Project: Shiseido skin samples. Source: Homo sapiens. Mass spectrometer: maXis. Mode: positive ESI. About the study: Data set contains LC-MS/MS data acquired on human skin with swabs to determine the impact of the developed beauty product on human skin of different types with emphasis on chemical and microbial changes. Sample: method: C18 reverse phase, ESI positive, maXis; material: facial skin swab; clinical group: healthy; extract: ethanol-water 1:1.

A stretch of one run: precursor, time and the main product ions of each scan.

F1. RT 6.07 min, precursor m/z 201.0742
> 156.9910 | 18
> 158.9689 | 14
> 201.0747 | 100

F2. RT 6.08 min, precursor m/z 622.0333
> 173.9841 | 9
> 245.9390 | 13
> 248.9172 | 15
> 261.9522 | 9
> 267.8499 | 14
> 330.0099 | 9
> 361.3638 | 10
> 368.8777 | 8
> 380.8509 | 11
> 390.3567 | 11
> 393.8229 | 10
> 410.8670 | 10
> 429.3469 | 28
> 433.1199 | 13
> 478.9753 | 10
> 501.1056 | 9
> 563.1594 | 9
> 622.0277 | 100

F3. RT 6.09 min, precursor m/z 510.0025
> 245.9321 | 44
> 280.9244 | 41
> 321.9429 | 35
> 333.3698 | 51
> 351.8772 | 26
> 361.8937 | 46
> 395.4871 | 36
> 411.1127 | 61
> 429.4751 | 35
> 445.5027 | 38
> 462.1930 | 34
> 480.4872 | 41
> 480.5280 | 31
> 492.3652 | 36
> 497.8835 | 29
> 498.4951 | 34
> 507.4986 | 100
> 507.9919 | 27

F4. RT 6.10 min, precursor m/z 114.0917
> 114.0926 | 100
> 114.1424 | 18

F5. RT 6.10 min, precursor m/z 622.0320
> 232.9385 | 13
> 267.9419 | 9
> 313.8780 | 13
> 359.8810 | 10
> 360.3578 | 13
> 366.8694 | 7
> 396.8619 | 12
> 407.3149 | 13
> 413.9828 | 9
> 438.3204 | 10
> 454.2405 | 8
> 477.5413 | 11
> 497.3574 | 13
> 540.0090 | 22
> 555.2630 | 11
> 585.8060 | 9
> 589.2896 | 9
> 622.0256 | 100

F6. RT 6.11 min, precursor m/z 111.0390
> 82.0219 | 11
> 87.0045 | 92
> 88.0223 | 100
> 91.0225 | 49
> 97.0295 | 40
> 109.0370 | 43

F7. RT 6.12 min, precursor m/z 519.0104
> 159.2006 | 15
> 337.8719 | 17
> 354.0961 | 21
> 385.4734 | 21
> 469.0790 | 19
> 478.3271 | 17
> 498.4992 | 49
> 498.6511 | 20
> 499.0569 | 21
> 500.9858 | 15
> 506.0190 | 19
> 507.2558 | 19
> 507.4927 | 100
> 508.0026 | 21
> 508.5142 | 19
> 516.5162 | 32
> 517.0013 | 16
> 517.1265 | 17

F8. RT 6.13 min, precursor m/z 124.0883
> 88.9527 | 23
> 124.0870 | 100

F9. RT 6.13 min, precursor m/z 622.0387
> 267.9493 | 13
> 290.8445 | 13
> 302.8692 | 14
> 325.8488 | 12
> 331.9547 | 18
> 332.8553 | 11
> 342.8696 | 11
> 343.8540 | 15
> 346.9347 | 11
> 390.8601 | 12
> 407.8690 | 11
> 419.8253 | 12
> 482.8799 | 15
> 499.3101 | 12
> 536.7652 | 15
> 555.2875 | 13
> 590.4274 | 15
> 622.0306 | 100

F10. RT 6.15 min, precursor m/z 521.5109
> 95.0102 | 17
> 298.9023 | 27
> 320.8242 | 25
> 343.1204 | 21
> 350.9655 | 15
> 395.4847 | 18
> 436.8038 | 17
> 438.8349 | 16
> 440.2978 | 24
> 451.4943 | 15
> 490.7953 | 17
> 498.4825 | 28
> 500.9988 | 31
> 507.4972 | 100
> 508.0107 | 27
> 511.0115 | 28
> 517.0205 | 29
> 519.6724 | 19

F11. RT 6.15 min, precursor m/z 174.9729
> 133.0220 | 29
> 174.9745 | 100

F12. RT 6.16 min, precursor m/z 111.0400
> 74.9294 | 57
> 88.0259 | 100
> 97.0268 | 70
> 99.8616 | 12
> 108.0242 | 77

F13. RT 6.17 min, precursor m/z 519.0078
> 186.9844 | 24
> 234.9599 | 18
> 237.8559 | 23
> 246.9302 | 22
> 250.9067 | 22
> 350.8577 | 18
> 387.3585 | 21
> 396.4809 | 20
> 398.8073 | 19
> 432.9478 | 20
> 451.9573 | 19
> 462.3058 | 22
> 498.4816 | 47
> 498.5809 | 22
> 507.5040 | 100
> 507.9938 | 37
> 508.5060 | 40
> 511.7129 | 18

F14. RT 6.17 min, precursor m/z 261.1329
> 183.0860 | 10
> 184.0993 | 9
> 196.9116 | 11
> 222.9362 | 11
> 239.9319 | 12
> 242.9470 | 10
> 244.2048 | 7
> 261.1314 | 100

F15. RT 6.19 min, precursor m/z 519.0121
> 217.9530 | 11
> 299.9163 | 23
> 392.8146 | 15
> 462.2972 | 20
> 463.9415 | 24
> 465.8410 | 20
> 471.2964 | 25
> 475.8298 | 32
> 477.7987 | 18
> 481.0689 | 24
> 497.5048 | 19
> 498.5074 | 77
> 499.1881 | 17
> 504.2859 | 22
> 507.4988 | 100
> 508.0142 | 24
> 511.9496 | 19
> 516.4976 | 25

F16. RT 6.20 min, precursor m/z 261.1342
> 156.9737 | 11
> 194.9132 | 14
> 232.9619 | 9
> 261.1319 | 100

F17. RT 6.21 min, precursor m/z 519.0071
> 225.0054 | 10
> 234.2054 | 14
> 275.0699 | 12
> 303.3728 | 12
> 374.8069 | 15
> 379.8825 | 13
> 386.9341 | 15
> 403.3249 | 12
> 406.8338 | 13
> 433.3213 | 10
> 440.4854 | 15
> 451.7549 | 11
> 498.4927 | 17
> 501.7957 | 10
> 504.7427 | 13
> 507.3580 | 13
> 507.4971 | 100
> 507.9949 | 22

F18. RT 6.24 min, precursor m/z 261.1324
> 193.1544 | 4
> 261.1347 | 100

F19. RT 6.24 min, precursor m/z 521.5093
> 128.9561 | 14
> 206.1213 | 14
> 248.9171 | 21
> 289.1423 | 20
> 291.8571 | 14
> 404.4897 | 15
> 411.9345 | 16
> 423.0287 | 18
> 443.0070 | 22
> 451.4933 | 17
> 454.9230 | 17
> 464.8796 | 16
> 488.8047 | 19
> 498.4964 | 25
> 503.1214 | 14
> 506.8380 | 24
> 507.4947 | 100
> 508.0015 | 18

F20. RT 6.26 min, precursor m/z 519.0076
> 250.9197 | 31
> 318.9273 | 44
> 341.9300 | 32
> 377.4627 | 41
> 392.8698 | 32
> 395.4755 | 85
> 451.4937 | 32
> 451.9937 | 31
> 453.9473 | 33
> 470.4684 | 41
> 482.8499 | 46
> 488.7783 | 33
> 498.4919 | 92
> 507.4936 | 100
> 508.0116 | 37
> 508.4044 | 34
> 510.5118 | 33
> 516.4589 | 35

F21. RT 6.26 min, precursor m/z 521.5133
> 177.9867 | 29
> 232.9382 | 17
> 245.9288 | 15
> 311.3856 | 21
> 318.9203 | 16
> 321.9294 | 15
> 335.3740 | 21
> 361.2766 | 22
> 395.4842 | 18
> 395.9758 | 20
> 453.9444 | 16
> 486.8235 | 16
> 498.4988 | 36
> 501.4773 | 18
> 507.4976 | 100
> 510.4818 | 27
> 511.0091 | 29
> 517.5035 | 23

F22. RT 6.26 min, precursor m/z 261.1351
> 194.9099 | 9
> 251.9410 | 17
> 261.1314 | 100

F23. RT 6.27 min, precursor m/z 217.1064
> 201.1835 | 12
> 217.1035 | 100

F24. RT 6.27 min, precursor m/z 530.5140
> 250.1847 | 12
> 271.9208 | 32
> 282.8543 | 27
> 340.3588 | 8
> 365.3610 | 28
> 391.4181 | 5
> 454.9331 | 31
> 464.8640 | 4
> 468.8461 | 25
> 497.7599 | 31
> 507.5044 | 100
> 512.1455 | 26

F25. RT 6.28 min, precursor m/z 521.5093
> 124.9580 | 33
> 186.9931 | 30
> 280.9265 | 39
> 323.3813 | 28
> 342.9790 | 47
> 349.9050 | 66
> 358.8704 | 26
> 411.3803 | 30
> 414.5041 | 26
> 424.4751 | 34
> 454.8455 | 26
> 498.4993 | 100
> 498.5888 | 30
> 507.5042 | 98
> 507.9955 | 93
> 508.5063 | 51
> 509.5461 | 35
> 515.2376 | 31

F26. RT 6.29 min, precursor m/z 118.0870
> 118.0396 | 11
> 118.0863 | 100

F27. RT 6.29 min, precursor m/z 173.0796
> 159.0496 | 30
> 173.0782 | 100

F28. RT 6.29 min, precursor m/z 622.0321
> 230.9351 | 23
> 245.9312 | 20
> 312.0808 | 22
> 320.8550 | 25
> 322.8627 | 26
> 392.9956 | 20
> 394.8251 | 33
> 418.3637 | 27
> 420.3387 | 22
> 452.3119 | 23
> 458.8261 | 20
> 462.2674 | 23
> 478.7697 | 22
> 485.2956 | 24
> 498.3435 | 25
> 580.2499 | 31
> 595.2722 | 25
> 622.0324 | 100

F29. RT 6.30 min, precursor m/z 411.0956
> 211.0096 | 5
> 219.1253 | 9
> 228.9519 | 7
> 232.8544 | 7
> 286.0432 | 8
> 314.9862 | 5
> 320.8295 | 10
> 331.4005 | 6
> 336.8653 | 8
> 340.8788 | 6
> 363.2497 | 8
> 386.8885 | 3
> 391.3581 | 5
> 399.8629 | 6
> 411.0928 | 100

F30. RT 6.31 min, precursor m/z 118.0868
> 116.9526 | 7
> 118.0051 | 20
> 118.0318 | 20
> 118.0857 | 100

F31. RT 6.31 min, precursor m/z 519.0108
> 195.0768 | 24
> 232.9103 | 20
> 323.8837 | 16
> 332.8492 | 14
> 344.3770 | 15
> 392.8351 | 20
> 411.0308 | 12
> 424.4772 | 15
> 425.0359 | 12
> 433.3107 | 15
> 454.9177 | 12
> 463.7748 | 13
> 463.9947 | 13
> 498.4944 | 37
> 501.0097 | 14
> 507.4956 | 100
> 508.0015 | 32
> 508.5014 | 20

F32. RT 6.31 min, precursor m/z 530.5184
> 292.8986 | 34
> 368.8745 | 41
> 376.8353 | 38
> 388.8382 | 27
> 389.8444 | 37
> 417.8086 | 30
> 444.9788 | 37
> 451.5022 | 32
> 452.9658 | 26
> 466.2963 | 36
> 468.5367 | 37
> 488.7888 | 36
> 498.4986 | 27
> 500.1473 | 24
> 500.8120 | 45
> 507.5042 | 100
> 507.9992 | 58
> 519.0099 | 30

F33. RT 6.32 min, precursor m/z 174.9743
> 150.9436 | 3
> 158.1541 | 21
> 174.9720 | 100

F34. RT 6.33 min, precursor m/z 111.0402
> 79.0184 | 32
> 79.1110 | 4
> 87.9921 | 29
> 88.0221 | 100

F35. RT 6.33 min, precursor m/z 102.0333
> 84.9598 | 68
> 85.0667 | 8
> 88.0234 | 33
> 97.0270 | 100

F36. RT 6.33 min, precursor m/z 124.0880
> 123.0579 | 65
> 123.1002 | 15
> 124.0859 | 100

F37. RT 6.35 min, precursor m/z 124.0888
> 81.0674 | 8
> 88.9514 | 7
> 110.9677 | 12
> 121.0308 | 15
> 124.0857 | 100

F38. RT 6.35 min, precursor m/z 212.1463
> 95.0883 | 20
> 128.0470 | 16
> 184.1315 | 15
> 188.9741 | 14
> 212.1469 | 100

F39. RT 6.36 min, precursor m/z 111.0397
> 79.0190 | 82
> 88.0217 | 67
> 92.9426 | 75
> 97.0285 | 27
> 100.0325 | 100

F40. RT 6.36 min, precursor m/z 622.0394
> 248.9129 | 60
> 282.9098 | 65
> 337.1063 | 69
> 337.8054 | 66
> 344.8642 | 83
> 349.9688 | 63
> 368.8862 | 83
> 399.3723 | 79
> 419.3216 | 94
> 421.3307 | 100
> 428.8399 | 77
> 432.2974 | 66
> 435.8319 | 72
> 479.7520 | 74
> 488.8157 | 63
> 495.9679 | 88
> 556.5235 | 73
> 600.0635 | 83

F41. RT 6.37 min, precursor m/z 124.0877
> 107.0603 | 11
> 124.0874 | 100

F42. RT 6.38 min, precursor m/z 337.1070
> 151.0981 | 14
> 185.0276 | 13
> 260.9105 | 21
> 266.1410 | 22
> 272.8812 | 19
> 314.1374 | 3
> 320.8976 | 5
> 328.9127 | 8
> 330.0611 | 19
> 337.1027 | 100

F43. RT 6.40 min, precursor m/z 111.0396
> 79.0219 | 61
> 88.0215 | 49
> 92.9397 | 40
> 97.0300 | 100

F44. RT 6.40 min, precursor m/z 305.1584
> 265.8745 | 100
> 271.9412 | 61
> 286.8822 | 59
> 303.1540 | 50

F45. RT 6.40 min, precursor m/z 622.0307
> 227.9642 | 18
> 289.9371 | 18
> 292.9211 | 18
> 323.8533 | 20
> 360.3587 | 17
> 374.9697 | 21
> 375.8675 | 27
> 437.8489 | 17
> 462.2822 | 29
> 524.8286 | 23
> 537.0244 | 25
> 561.0836 | 23
> 563.2672 | 19
> 565.0878 | 18
> 604.8591 | 21
> 610.0816 | 19
> 619.0410 | 14
> 622.0264 | 100

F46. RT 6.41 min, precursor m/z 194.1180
> 135.0457 | 23
> 155.9575 | 53
> 176.9774 | 48
> 184.0174 | 32
> 194.1160 | 100

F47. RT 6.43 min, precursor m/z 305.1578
> 89.0587 | 10
> 266.8878 | 22
> 284.0938 | 19
> 285.2457 | 18
> 303.1418 | 22
> 305.1573 | 100

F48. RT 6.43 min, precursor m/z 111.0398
> 77.9966 | 79
> 79.0186 | 100
> 87.0035 | 79
> 88.0236 | 81
> 97.0281 | 78
> 99.0117 | 72

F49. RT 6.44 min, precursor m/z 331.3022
> 80.9450 | 53
> 193.0922 | 12
> 196.9196 | 13
> 283.8865 | 14
> 295.8964 | 48
> 301.1723 | 48
> 308.9041 | 45
> 311.9811 | 31
> 312.0930 | 44
> 314.2079 | 43
> 316.9091 | 48
> 320.9105 | 100
> 329.0913 | 67
> 329.1805 | 66
> 331.2976 | 33

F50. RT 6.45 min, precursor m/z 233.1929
> 113.0395 | 14
> 164.0921 | 2
> 233.1937 | 100

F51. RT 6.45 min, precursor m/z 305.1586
> 223.0908 | 15
> 245.9057 | 18
> 305.1620 | 100

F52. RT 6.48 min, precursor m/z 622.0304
> 236.8677 | 100
> 288.9221 | 53
> 333.9583 | 57
> 360.8654 | 51
> 364.3997 | 47
> 393.9746 | 62
> 399.3714 | 82
> 415.9870 | 59
> 419.3131 | 57
> 429.3295 | 86
> 429.8457 | 75
> 449.8200 | 82
> 455.8411 | 58
> 507.1281 | 81
> 545.9225 | 58
> 548.9736 | 58
> 558.0164 | 70
> 573.7446 | 58

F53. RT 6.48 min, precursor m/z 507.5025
> 248.9186 | 27
> 256.8546 | 25
> 306.8361 | 37
> 322.8748 | 25
> 330.8823 | 30
> 330.9613 | 22
> 347.3340 | 27
> 355.8373 | 22
> 398.4227 | 31
> 410.8390 | 33
> 451.4835 | 23
> 453.7920 | 32
> 459.5028 | 36
> 472.8420 | 25
> 498.4817 | 27
> 499.1737 | 27
> 505.3123 | 30
> 507.4968 | 100

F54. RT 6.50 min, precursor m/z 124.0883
> 88.9544 | 3
> 124.0863 | 100

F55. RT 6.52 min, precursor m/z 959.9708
> 216.0989 | 25
> 590.6813 | 11
> 632.7175 | 18
> 643.5206 | 14
> 669.9780 | 15
> 700.6810 | 11
> 750.0495 | 15
> 812.2065 | 12
> 817.7546 | 21
> 844.1580 | 17
> 850.7033 | 10
> 891.0208 | 14
> 904.6819 | 8
> 908.0760 | 11
> 922.0143 | 8
> 924.6497 | 14
> 957.9976 | 8
> 959.9661 | 100

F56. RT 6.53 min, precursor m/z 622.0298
> 210.9174 | 15
> 229.9201 | 14
> 311.9641 | 25
> 333.2300 | 15
> 338.8385 | 16
> 354.9453 | 16
> 374.9490 | 21
> 378.2849 | 19
> 393.9524 | 20
> 408.3544 | 21
> 412.3194 | 17
> 413.8038 | 27
> 422.7958 | 17
> 437.7918 | 22
> 470.7743 | 16
> 506.7747 | 28
> 541.8086 | 15
> 622.0317 | 100

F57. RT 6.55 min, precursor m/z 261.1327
> 191.1370 | 20
> 238.1387 | 19
> 240.9075 | 17
> 242.0274 | 15
> 261.1317 | 100

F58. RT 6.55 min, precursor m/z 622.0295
> 185.9769 | 16
> 194.9041 | 20
> 287.9271 | 19
> 294.8240 | 25
> 330.9253 | 24
> 376.8168 | 18
> 390.8719 | 30
> 398.8500 | 15
> 413.4493 | 21
> 414.9779 | 16
> 422.8286 | 22
> 429.3478 | 15
> 436.8239 | 19
> 507.8317 | 26
> 540.0139 | 20
> 566.4847 | 22
> 620.3588 | 17
> 622.0254 | 100

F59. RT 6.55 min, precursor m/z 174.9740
> 156.9570 | 100

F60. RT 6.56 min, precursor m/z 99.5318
> 80.9914 | 25
> 82.0214 | 29
> 88.0234 | 100

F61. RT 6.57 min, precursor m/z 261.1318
> 131.0295 | 20
> 168.1071 | 17
> 261.1315 | 100

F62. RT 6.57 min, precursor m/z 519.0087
> 290.8978 | 15
> 321.9608 | 19
> 330.3224 | 19
> 336.8255 | 20
> 339.9417 | 13
> 365.8121 | 34
> 395.4879 | 21
> 430.8002 | 18
> 434.9205 | 13
> 451.4741 | 18
> 468.1820 | 15
> 481.8131 | 14
> 482.9902 | 13
> 498.4954 | 68
> 507.5027 | 100
> 507.9888 | 34
> 516.4957 | 13
> 517.0003 | 16

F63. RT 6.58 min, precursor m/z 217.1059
> 175.0957 | 13
> 195.6286 | 18
> 211.6579 | 23
> 217.1032 | 100

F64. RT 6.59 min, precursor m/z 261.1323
> 214.9334 | 2
> 221.9204 | 23
> 230.9322 | 25
> 234.0634 | 16
> 243.0153 | 13
> 248.9211 | 15
> 251.2757 | 6
> 252.2084 | 4
> 258.9235 | 18
> 261.1332 | 100

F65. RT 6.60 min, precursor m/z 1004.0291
> 548.7382 | 32
> 640.7670 | 22
> 645.7006 | 27
> 729.6592 | 20
> 750.1818 | 46
> 801.6605 | 36
> 807.2263 | 33
> 853.6801 | 20
> 872.3766 | 34
> 891.1542 | 40
> 927.5593 | 23
> 940.8677 | 30
> 944.0245 | 100
> 944.9924 | 28
> 945.0583 | 33
> 946.0035 | 27
> 951.1660 | 47
> 958.0378 | 22

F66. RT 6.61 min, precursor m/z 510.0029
> 84.0606 | 29
> 279.0321 | 28
> 308.9035 | 36
> 320.9245 | 29
> 386.4748 | 30
> 398.8441 | 46
> 411.9395 | 32
> 443.1402 | 55
> 451.4977 | 35
> 454.9479 | 30
> 480.2808 | 35
> 498.4984 | 63
> 498.9146 | 27
> 505.9583 | 35
> 507.4909 | 100
> 507.8413 | 29
> 507.9958 | 32
> 508.4883 | 27

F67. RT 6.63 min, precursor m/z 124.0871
> 79.5190 | 23
> 124.0864 | 100

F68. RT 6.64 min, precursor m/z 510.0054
> 320.9606 | 27
> 328.8058 | 37
> 370.8101 | 30
> 397.8179 | 37
> 400.8959 | 46
> 420.8340 | 40
> 424.8251 | 48
> 433.4505 | 51
> 433.9439 | 59
> 446.8596 | 32
> 451.4919 | 61
> 453.9646 | 28
> 478.0379 | 29
> 490.8409 | 28
> 495.3632 | 27
> 498.6013 | 33
> 507.4984 | 100
> 508.0083 | 41

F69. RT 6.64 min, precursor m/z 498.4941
> 95.0099 | 27
> 308.9077 | 23
> 326.8987 | 19
> 331.3918 | 40
> 350.8600 | 32
> 351.8658 | 23
> 359.8636 | 29
> 374.0455 | 29
> 392.3571 | 24
> 442.8249 | 20
> 450.1667 | 39
> 456.8713 | 5
> 457.1665 | 16
> 477.9724 | 14
> 480.3701 | 12
> 480.5054 | 27
> 490.9519 | 11
> 498.4908 | 100

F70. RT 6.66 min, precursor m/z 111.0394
> 74.9338 | 22
> 79.0172 | 34
> 88.0220 | 100
> 97.0274 | 68
> 98.0283 | 29
> 98.9123 | 16
> 99.0167 | 37
> 99.9386 | 8

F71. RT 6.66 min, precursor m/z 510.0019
> 170.9711 | 27
> 233.8572 | 24
> 243.1340 | 20
> 258.9624 | 19
> 261.0451 | 23
> 274.9203 | 19
> 315.1699 | 15
> 333.2349 | 17
> 395.4832 | 62
> 424.4565 | 23
> 431.8599 | 35
> 440.8809 | 24
> 443.8211 | 21
> 489.8429 | 19
> 495.3966 | 17
> 498.5067 | 27
> 507.5052 | 100
> 507.9915 | 27

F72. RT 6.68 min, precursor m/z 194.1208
> 124.4596 | 25
> 140.2071 | 32
> 175.2910 | 31
> 175.9732 | 100

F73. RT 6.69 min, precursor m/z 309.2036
> 110.1033 | 21
> 219.8754 | 38
> 223.1317 | 30
> 228.8847 | 30
> 232.9340 | 35
> 249.1899 | 20
> 292.0312 | 31
> 307.2094 | 24
> 307.2458 | 24
> 309.1992 | 100

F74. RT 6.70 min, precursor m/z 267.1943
> 138.0899 | 24
> 149.1334 | 9
> 156.1089 | 11
> 171.0435 | 13
> 230.9372 | 9
> 231.1304 | 3
> 267.1980 | 100
